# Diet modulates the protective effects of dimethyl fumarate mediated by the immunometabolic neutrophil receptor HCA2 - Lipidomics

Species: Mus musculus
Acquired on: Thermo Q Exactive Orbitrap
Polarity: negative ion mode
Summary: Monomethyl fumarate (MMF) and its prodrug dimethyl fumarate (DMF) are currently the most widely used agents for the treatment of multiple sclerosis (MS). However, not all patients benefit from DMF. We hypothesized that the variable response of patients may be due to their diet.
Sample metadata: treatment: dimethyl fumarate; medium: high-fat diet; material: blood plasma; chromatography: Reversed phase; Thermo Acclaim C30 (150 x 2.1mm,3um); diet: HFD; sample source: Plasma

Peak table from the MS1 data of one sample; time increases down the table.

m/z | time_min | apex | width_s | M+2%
746.514 | 8.87 | 7.5e5 | 14 | -
818.531 | 8.87 | 6.5e5 | 14 | -
1600.096 | 8.87 | 4.0e5 | 14 | -
1547.087 | 8.87 | 4.0e5 | 23 | -
2405.689 | 8.87 | 2.8e5 | 24 | 70
1125.557 | 8.87 | 2.1e5 | 14 | -
843.548 | 8.93 | 5.2e5 | 18 | -
2525.637 | 8.93 | 2.2e5 | 14 | -
2420.714 | 8.99 | 4.6e5 | 35 | -
2331.687 | 8.99 | 4.0e5 | 24 | -
1653.108 | 9.05 | 7.0e5 | 29 | -
2435.671 | 9.05 | 6.9e5 | 17 | -
847.537 | 9.05 | 6.0e5 | 21 | -
803.170 | 9.10 | 7.9e5 | 15 | -
390.283 | 9.10 | 5.1e5 | 11 | -
257.629 | 9.10 | 4.6e5 | 11 | -
257.740 | 9.10 | 3.3e5 | 11 | -
742.609 | 9.13 | 7.6e5 | 15 | -
279.233 | 9.13 | 6.1e5 | 15 | -
689.560 | 9.13 | 5.9e5 | 15 | -
1551.098 | 9.13 | 5.5e5 | 15 | -
390.032 | 9.13 | 5.1e5 | 11 | -
671.467 | 9.13 | 4.4e5 | 15 | -
1604.145 | 9.13 | 4.0e5 | 15 | -
844.572 | 9.13 | 3.7e5 | 11 | -
804.177 | 9.13 | 3.5e5 | 15 | -
802.971 | 9.13 | 3.2e5 | 15 | -
2710.455 | 9.18 | 7.7e5 | 11 | -
859.535 | 9.18 | 4.4e5 | 14 | -
810.528 | 9.18 | 3.5e5 | 10 | -
1593.126 | 9.18 | 2.7e5 | 12 | -
260.415 | 9.18 | 2.2e5 | 17 | -
558.462 | 9.18 | 2.2e5 | 20 | -
2454.664 | 9.18 | 2.1e5 | 20 | -
819.548 | 9.23 | 6.2e5 | 24 | -
674.514 | 9.23 | 4.4e5 | 10 | -
438.098 | 9.23 | 3.5e5 | 16 | -
1600.150 | 9.23 | 3.1e5 | 20 | -
260.527 | 9.23 | 2.8e5 | 17 | -
873.557 | 9.23 | 2.1e5 | 31 | -
806.497 | 9.29 | 8.3e5 | 17 | -
872.602 | 9.29 | 8.0e5 | 17 | -
1577.111 | 9.29 | 2.9e5 | 24 | -
2399.727 | 9.29 | 2.0e5 | 17 | -
263.417 | 9.29 | 1.6e5 | 17 | -
554.516 | 9.34 | 8.2e5 | 17 | -
600.521 | 9.34 | 7.5e5 | 10 | -
818.543 | 9.34 | 4.9e5 | 17 | -
769.502 | 9.34 | 3.7e5 | 14 | -
2419.716 | 9.34 | 2.7e5 | 38 | -
2461.688 | 9.34 | 1.9e5 | 31 | -
881.602 | 9.34 | 1.8e5 | 14 | -
1748.125 | 9.40 | 5.5e5 | 20 | -
2505.671 | 9.40 | 3.9e5 | 13 | -
1696.095 | 9.40 | 3.8e5 | 22 | -
1590.062 | 9.40 | 3.7e5 | 13 | -
2307.654 | 9.40 | 3.6e5 | 17 | -
877.579 | 9.40 | 3.2e5 | 17 | -
2305.654 | 9.40 | 2.9e5 | 14 | -
825.614 | 9.40 | 2.8e5 | 13 | -
361.163 | 9.46 | 4.9e5 | 17 | -
701.560 | 9.46 | 4.1e5 | 14 | -
1790.098 | 9.46 | 3.4e5 | 13 | -
849.549 | 9.46 | 3.2e5 | 23 | -
687.544 | 9.46 | 1.0e5 | 17 | -
933.579 | 9.51 | 8.2e5 | 17 | -
1623.150 | 9.51 | 7.8e5 | 10 | 66
807.538 | 9.51 | 7.0e5 | 28 | -
780.555 | 9.51 | 6.4e5 | 14 | -
2413.753 | 9.57 | 6.7e5 | 11 | -
1728.140 | 9.57 | 4.8e5 | 19 | 76
1704.142 | 9.57 | 4.7e5 | 34 | -
988.552 | 9.57 | 4.6e5 | 41 | -
2481.729 | 9.57 | 4.3e5 | 11 | -
2444.727 | 9.57 | 4.0e5 | 22 | -
1648.157 | 9.57 | 3.6e5 | 32 | -
2489.702 | 9.57 | 2.8e5 | 21 | -
2460.734 | 9.57 | 2.5e5 | 22 | -
2486.698 | 9.57 | 2.2e5 | 15 | -
869.567 | 9.57 | 2.2e5 | 22 | -
2476.690 | 9.63 | 8.1e5 | 19 | -
2555.678 | 9.63 | 6.6e5 | 19 | -
2421.725 | 9.63 | 6.0e5 | 18 | -
2514.711 | 9.63 | 6.0e5 | 19 | -
2601.651 | 9.63 | 5.7e5 | 15 | -
842.546 | 9.63 | 4.9e5 | 15 | -
2449.720 | 9.63 | 4.6e5 | 14 | -
2451.685 | 9.63 | 3.9e5 | 15 | 97
896.603 | 9.63 | 3.8e5 | 15 | -
2469.722 | 9.63 | 3.5e5 | 19 | -
1712.101 | 9.63 | 3.2e5 | 15 | -
2475.695 | 9.63 | 2.6e5 | 14 | -
2424.723 | 9.63 | 2.3e5 | 15 | -
2519.671 | 9.63 | 2.2e5 | 21 | -
2537.694 | 9.63 | 1.5e5 | 24 | -
2511.698 | 9.63 | 1.2e5 | 27 | -
1737.115 | 9.69 | 6.2e5 | 27 | 78
967.552 | 9.69 | 3.6e5 | 25 | -
730.542 | 9.69 | 3.2e5 | 18 | -
2544.677 | 9.69 | 3.1e5 | 21 | -
2577.659 | 9.69 | 3.0e5 | 17 | -
1830.102 | 9.69 | 2.9e5 | 18 | -
2568.676 | 9.69 | 2.8e5 | 24 | -
1667.116 | 9.69 | 2.5e5 | 34 | -
2554.682 | 9.69 | 2.4e5 | 24 | -
2563.662 | 9.69 | 2.2e5 | 14 | 91
2542.678 | 9.69 | 1.9e5 | 24 | -
2551.664 | 9.69 | 1.9e5 | 23 | -
1686.167 | 9.76 | 6.1e5 | 15 | 55
343.995 | 9.76 | 5.8e5 | 54 | -
1787.133 | 9.76 | 4.5e5 | 27 | 63
808.512 | 9.76 | 3.9e5 | 13 | -
1863.074 | 9.76 | 3.8e5 | 21 | -
1632.204 | 9.76 | 2.3e5 | 22 | -
892.611 | 9.76 | 2.3e5 | 13 | -
1731.158 | 9.76 | 2.3e5 | 34 | -
2471.724 | 9.76 | 2.2e5 | 15 | -
2627.659 | 9.76 | 2.2e5 | 13 | -
2614.669 | 9.76 | 2.0e5 | 27 | 77
2639.673 | 9.76 | 1.4e5 | 24 | -
819.575 | 9.82 | 7.9e5 | 17 | -
899.565 | 9.82 | 4.4e5 | 13 | -
814.501 | 9.82 | 3.9e5 | 13 | -
1089.515 | 9.82 | 3.0e5 | 12 | -
989.555 | 9.82 | 2.3e5 | 37 | -
1806.107 | 9.82 | 2.3e5 | 21 | -
2589.673 | 9.82 | 1.5e5 | 12 | -
1749.113 | 9.87 | 7.3e5 | 9 | -
1646.134 | 9.87 | 4.2e5 | 16 | -
824.547 | 9.87 | 4.0e5 | 16 | -
1683.140 | 9.87 | 3.6e5 | 27 | -
1770.090 | 9.87 | 3.4e5 | 9 | -
783.538 | 9.87 | 3.0e5 | 12 | -
1751.122 | 9.87 | 2.9e5 | 12 | -
2532.677 | 9.87 | 1.8e5 | 12 | -
1593.183 | 9.87 | 1.3e5 | 12 | -
2624.671 | 9.87 | 1.3e5 | 18 | -
1157.502 | 9.87 | 1.1e5 | 16 | -
1725.112 | 9.91 | 7.5e5 | 12 | -
1657.131 | 9.91 | 6.6e5 | 16 | 51
1713.110 | 9.91 | 2.0e5 | 12 | -
965.554 | 9.91 | 1.9e5 | 33 | -
1793.106 | 9.91 | 1.9e5 | 13 | -
1598.139 | 9.91 | 1.5e5 | 16 | -
1861.093 | 9.91 | 1.2e5 | 23 | -
1819.112 | 9.91 | 1.0e5 | 12 | -
976.552 | 9.96 | 5.8e5 | 16 | 22
1065.513 | 9.96 | 5.4e5 | 13 | -
987.605 | 9.96 | 5.1e5 | 16 | -
1044.539 | 9.96 | 2.9e5 | 13 | -
1055.594 | 9.96 | 2.3e5 | 13 | -
1032.539 | 9.96 | 1.8e5 | 29 | -
935.586 | 9.96 | 1.2e5 | 29 | -
708.547 | 10.02 | 4.1e5 | 14 | -
938.535 | 10.02 | 2.7e5 | 20 | -
834.522 | 10.02 | 2.0e5 | 17 | -
894.547 | 10.02 | 1.6e5 | 48 | -
1056.539 | 10.02 | 1.5e5 | 16 | -
888.613 | 10.02 | 1.5e5 | 13 | -
1006.522 | 10.02 | 1.3e5 | 13 | -
848.546 | 10.08 | 8.2e5 | 14 | -
816.518 | 10.08 | 4.9e5 | 28 | -
948.556 | 10.12 | 8.2e5 | 14 | -
726.546 | 10.12 | 8.0e5 | 17 | -
1581.170 | 10.12 | 5.1e5 | 17 | -
762.567 | 10.12 | 4.9e5 | 33 | -
1016.544 | 10.12 | 4.4e5 | 14 | -
930.624 | 10.12 | 2.8e5 | 14 | -
1654.156 | 10.12 | 2.7e5 | 14 | -
1571.145 | 10.12 | 1.7e5 | 17 | -
862.598 | 10.12 | 1.7e5 | 14 | -
1088.526 | 10.12 | 1.5e5 | 14 | -
702.545 | 10.12 | 9.9e4 | 24 | -
966.565 | 10.12 | 9.6e4 | 17 | -
1622.173 | 10.19 | 8.3e5 | 24 | -
1584.164 | 10.19 | 7.9e5 | 17 | 54
1611.181 | 10.19 | 7.6e5 | 14 | -
1588.158 | 10.19 | 5.5e5 | 14 | -
1606.180 | 10.19 | 4.6e5 | 14 | -
1596.157 | 10.19 | 4.2e5 | 14 | -
1679.176 | 10.19 | 4.1e5 | 24 | -
1020.539 | 10.19 | 4.0e5 | 21 | -
1694.159 | 10.19 | 3.6e5 | 24 | -
1600.163 | 10.19 | 3.2e5 | 14 | -
1762.146 | 10.19 | 2.8e5 | 17 | -
826.599 | 10.19 | 2.3e5 | 14 | -
1724.140 | 10.19 | 1.7e5 | 24 | -
2424.722 | 10.19 | 1.7e5 | 29 | -
1814.143 | 10.19 | 1.3e5 | 18 | -
1520.107 | 10.19 | 1.2e5 | 14 | -
1626.174 | 10.25 | 7.6e5 | 17 | -
974.573 | 10.25 | 7.0e5 | 17 | -
1058.555 | 10.25 | 4.9e5 | 15 | -
858.489 | 10.25 | 4.8e5 | 15 | -
293.176 | 10.25 | 4.4e5 | 22 | -
1532.106 | 10.25 | 4.1e5 | 14 | 58
1691.173 | 10.25 | 4.1e5 | 24 | -
964.552 | 10.25 | 3.4e5 | 37 | -
1042.561 | 10.25 | 2.9e5 | 17 | -
910.576 | 10.25 | 2.8e5 | 33 | -
1516.113 | 10.25 | 2.8e5 | 14 | -
1759.160 | 10.25 | 2.7e5 | 24 | -
1784.173 | 10.25 | 2.3e5 | 14 | -
1126.543 | 10.25 | 2.0e5 | 11 | -
1830.132 | 10.25 | 1.6e5 | 14 | -
833.561 | 10.25 | 1.5e5 | 17 | -
1650.185 | 10.31 | 5.3e5 | 18 | -
361.163 | 10.31 | 4.7e5 | 58 | -
1718.168 | 10.31 | 2.9e5 | 21 | -
1826.149 | 10.31 | 2.3e5 | 22 | -
1786.149 | 10.31 | 1.8e5 | 24 | -
1653.188 | 10.31 | 1.8e5 | 14 | -
809.555 | 10.31 | 1.6e5 | 46 | -
405.190 | 10.31 | 9.8e4 | 39 | -
1756.171 | 10.37 | 5.4e5 | 11 | -
1716.189 | 10.37 | 4.6e5 | 28 | -
895.583 | 10.37 | 3.7e5 | 15 | -
1662.165 | 10.37 | 3.3e5 | 18 | -
1646.166 | 10.37 | 3.2e5 | 29 | -
1704.144 | 10.37 | 1.6e5 | 22 | -
2553.729 | 10.37 | 1.2e5 | 14 | -
1700.188 | 10.37 | 1.0e5 | 14 | -
800.546 | 10.42 | 6.2e5 | 18 | -
1748.129 | 10.42 | 6.1e5 | 15 | 62
868.565 | 10.42 | 5.5e5 | 15 | -
802.619 | 10.42 | 5.3e5 | 11 | -
844.595 | 10.42 | 5.2e5 | 31 | -
1677.185 | 10.42 | 5.0e5 | 18 | -
2446.739 | 10.42 | 4.9e5 | 22 | 35
955.554 | 10.42 | 4.7e5 | 11 | -
2514.729 | 10.42 | 3.9e5 | 14 | 52
960.595 | 10.42 | 3.5e5 | 15 | -
1745.167 | 10.42 | 3.0e5 | 11 | 73
2583.712 | 10.42 | 2.3e5 | 18 | -
1637.161 | 10.42 | 2.1e5 | 35 | -
979.561 | 10.42 | 2.1e5 | 11 | -
2650.702 | 10.42 | 1.6e5 | 18 | -
1818.120 | 10.42 | 1.6e5 | 28 | -
2490.723 | 10.42 | 1.4e5 | 18 | -
2555.725 | 10.42 | 8.5e4 | 14 | -
914.536 | 10.48 | 7.9e5 | 14 | -
792.578 | 10.48 | 4.9e5 | 11 | -
1577.150 | 10.48 | 3.0e5 | 22 | -
2347.717 | 10.48 | 2.9e5 | 15 | -
1558.109 | 10.48 | 2.5e5 | 32 | -
1572.156 | 10.48 | 1.7e5 | 29 | -
2473.747 | 10.48 | 1.6e5 | 18 | -
1843.130 | 10.48 | 1.3e5 | 26 | -
1546.133 | 10.48 | 1.1e5 | 28 | -
2504.718 | 10.48 | 1.1e5 | 36 | -
1706.155 | 10.55 | 6.9e5 | 15 | -
1548.158 | 10.55 | 6.2e5 | 15 | -
1535.177 | 10.55 | 5.9e5 | 11 | -
892.535 | 10.55 | 5.8e5 | 15 | -
1588.151 | 10.55 | 4.7e5 | 32 | -
1674.107 | 10.55 | 4.5e5 | 11 | -
754.576 | 10.55 | 3.5e5 | 15 | -
1774.144 | 10.55 | 3.2e5 | 18 | -
2465.720 | 10.55 | 2.9e5 | 11 | 105
2345.706 | 10.55 | 2.4e5 | 15 | -
2440.717 | 10.55 | 2.2e5 | 22 | -
1599.171 | 10.55 | 1.9e5 | 35 | -
2412.709 | 10.55 | 1.3e5 | 25 | -
2299.710 | 10.60 | 7.6e5 | 14 | -
1584.119 | 10.60 | 6.7e5 | 14 | 61
2398.738 | 10.60 | 6.1e5 | 14 | -
728.524 | 10.60 | 5.7e5 | 11 | -
1574.169 | 10.60 | 3.7e5 | 18 | 66
1603.167 | 10.60 | 2.7e5 | 14 | -
1562.134 | 10.60 | 2.0e5 | 22 | -
2341.703 | 10.60 | 1.5e5 | 14 | -
2511.717 | 10.60 | 1.2e5 | 14 | -
794.545 | 10.67 | 6.9e5 | 11 | -
821.564 | 10.67 | 5.8e5 | 14 | -
745.504 | 10.67 | 5.6e5 | 14 | -
1008.540 | 10.67 | 5.3e5 | 22 | -
796.546 | 10.67 | 3.4e5 | 14 | -
1554.124 | 10.67 | 3.1e5 | 14 | -
1647.152 | 10.67 | 2.8e5 | 14 | -
2463.703 | 10.67 | 2.1e5 | 14 | -
2419.722 | 10.73 | 5.3e5 | 27 | -
2417.722 | 10.73 | 4.1e5 | 11 | -
2399.744 | 10.78 | 7.9e5 | 27 | 99
2468.742 | 10.78 | 5.4e5 | 11 | -
1751.148 | 10.78 | 4.0e5 | 30 | -
854.728 | 10.84 | 8.1e5 | 16 | -
1572.030 | 10.84 | 5.7e5 | 9 | -
1572.531 | 10.84 | 5.1e5 | 9 | -
808.552 | 10.84 | 4.3e5 | 13 | -
1689.186 | 10.84 | 3.3e5 | 13 | -
1604.150 | 10.84 | 2.5e5 | 13 | -
2409.712 | 10.84 | 2.4e5 | 21 | -
723.498 | 10.84 | 1.7e5 | 13 | -
274.981 | 10.89 | 7.9e5 | 13 | -
2880.053 | 10.89 | 6.0e5 | 13 | -
275.092 | 10.89 | 5.9e5 | 13 | -
853.932 | 10.89 | 5.8e5 | 16 | -
1654.157 | 10.89 | 5.2e5 | 16 | 76
1610.136 | 10.89 | 5.2e5 | 13 | -
1600.130 | 10.89 | 4.9e5 | 13 | -
274.869 | 10.89 | 4.6e5 | 13 | -
1648.188 | 10.89 | 3.9e5 | 13 | 79
1681.176 | 10.89 | 3.9e5 | 16 | -
2499.776 | 10.89 | 3.4e5 | 16 | -
984.553 | 10.89 | 2.7e5 | 16 | -
416.298 | 10.89 | 2.7e5 | 13 | -
2490.768 | 10.89 | 2.4e5 | 12 | -
1624.192 | 10.89 | 2.2e5 | 23 | -
741.591 | 10.89 | 2.2e5 | 16 | -
274.972 | 10.89 | 2.0e5 | 13 | -
1759.185 | 10.89 | 1.8e5 | 16 | -
2421.737 | 10.89 | 1.8e5 | 34 | -
2487.761 | 10.89 | 1.6e5 | 37 | -
1794.138 | 10.89 | 1.3e5 | 19 | -
275.083 | 10.89 | 1.2e5 | 13 | -
936.598 | 10.94 | 6.4e5 | 16 | -
2914.046 | 10.94 | 4.0e5 | 12 | -
896.603 | 10.94 | 3.4e5 | 16 | -
1674.204 | 10.94 | 3.3e5 | 16 | -
2464.741 | 10.94 | 3.0e5 | 12 | -
2609.735 | 11.00 | 6.0e5 | 16 | -
700.528 | 11.00 | 5.7e5 | 12 | -
1746.186 | 11.00 | 2.3e5 | 16 | -
1153.585 | 11.00 | 2.0e5 | 16 | -
840.608 | 11.05 | 4.0e5 | 30 | -
793.620 | 11.12 | 4.5e5 | 20 | -
774.547 | 11.17 | 8.0e5 | 14 | -
1606.154 | 11.17 | 5.5e5 | 16 | -
1592.174 | 11.17 | 5.1e5 | 18 | -
1660.207 | 11.17 | 4.8e5 | 14 | -
279.233 | 11.17 | 4.5e5 | 14 | -
404.047 | 11.17 | 3.9e5 | 14 | -
2419.764 | 11.17 | 2.9e5 | 14 | -
508.341 | 11.17 | 1.7e5 | 14 | -
274.422 | 11.17 | 1.3e5 | 16 | -
772.527 | 11.21 | 8.0e5 | 14 | -
266.869 | 11.21 | 7.7e5 | 14 | -
2796.059 | 11.21 | 4.4e5 | 10 | -
404.298 | 11.21 | 4.1e5 | 14 | -
2392.747 | 11.21 | 3.8e5 | 14 | -
2415.782 | 11.21 | 3.6e5 | 10 | -
699.496 | 11.21 | 3.4e5 | 14 | -
584.525 | 11.21 | 3.4e5 | 11 | -
266.972 | 11.21 | 3.3e5 | 14 | -
267.083 | 11.21 | 2.9e5 | 10 | -
960.550 | 11.21 | 2.5e5 | 27 | -
267.314 | 11.21 | 2.0e5 | 10 | -
281.779 | 11.21 | 1.4e5 | 14 | -
274.646 | 11.21 | 1.3e5 | 16 | -
847.584 | 11.24 | 6.8e5 | 27 | -
581.526 | 11.24 | 4.3e5 | 11 | -
872.605 | 11.24 | 3.6e5 | 14 | -
2394.746 | 11.24 | 2.1e5 | 13 | -
1747.144 | 11.24 | 1.8e5 | 11 | -
274.534 | 11.24 | 1.5e5 | 16 | -
912.593 | 11.29 | 6.0e5 | 32 | -
838.557 | 11.29 | 3.4e5 | 41 | -
1698.187 | 11.29 | 2.6e5 | 21 | -
862.597 | 11.34 | 8.3e5 | 15 | -
2537.734 | 11.34 | 7.6e5 | 19 | -
850.562 | 11.34 | 6.3e5 | 14 | -
792.556 | 11.34 | 5.2e5 | 14 | -
736.527 | 11.34 | 4.2e5 | 12 | -
1392.932 | 11.34 | 3.4e5 | 11 | -
758.537 | 11.34 | 2.4e5 | 14 | -
1534.086 | 11.39 | 4.3e5 | 7 | -
2408.716 | 11.39 | 4.1e5 | 7 | -
1576.131 | 11.39 | 2.8e5 | 11 | -
827.565 | 11.39 | 2.5e5 | 47 | -
2486.735 | 11.39 | 1.4e5 | 11 | -
2561.740 | 11.39 | 1.2e5 | 11 | -
816.580 | 11.39 | 8.8e4 | 17 | -
2555.723 | 11.39 | 8.4e4 | 14 | -
1688.098 | 11.44 | 6.0e5 | 14 | 81
2474.687 | 11.44 | 5.6e5 | 11 | 38
1756.081 | 11.44 | 3.3e5 | 11 | 53
2605.726 | 11.44 | 3.1e5 | 14 | 109
1649.157 | 11.44 | 2.5e5 | 23 | 58
2543.678 | 11.44 | 2.1e5 | 11 | -
1675.147 | 11.44 | 2.1e5 | 20 | -
2610.668 | 11.44 | 1.6e5 | 11 | -
1645.965 | 11.44 | 1.6e5 | 11 | -
1702.164 | 11.44 | 1.2e5 | 14 | -
1766.177 | 11.44 | 1.1e5 | 14 | -
1771.143 | 11.44 | 1.1e5 | 14 | -
2564.743 | 11.44 | 9.9e4 | 14 | -
902.517 | 11.47 | 7.2e5 | 14 | -
970.504 | 11.47 | 3.2e5 | 14 | -
1776.162 | 11.47 | 2.8e5 | 20 | -
888.549 | 11.47 | 2.8e5 | 20 | 43
931.551 | 11.47 | 2.1e5 | 11 | -
2673.714 | 11.47 | 2.0e5 | 14 | 97
1769.145 | 11.47 | 1.6e5 | 14 | -
1742.131 | 11.47 | 1.5e5 | 14 | 68
1718.144 | 11.47 | 1.4e5 | 11 | -
798.608 | 11.47 | 1.1e5 | 11 | -
2630.731 | 11.47 | 1.1e5 | 11 | -
902.554 | 11.47 | 1.0e5 | 11 | -
2741.687 | 11.47 | 9.5e4 | 14 | -
876.538 | 11.52 | 5.7e5 | 15 | 18
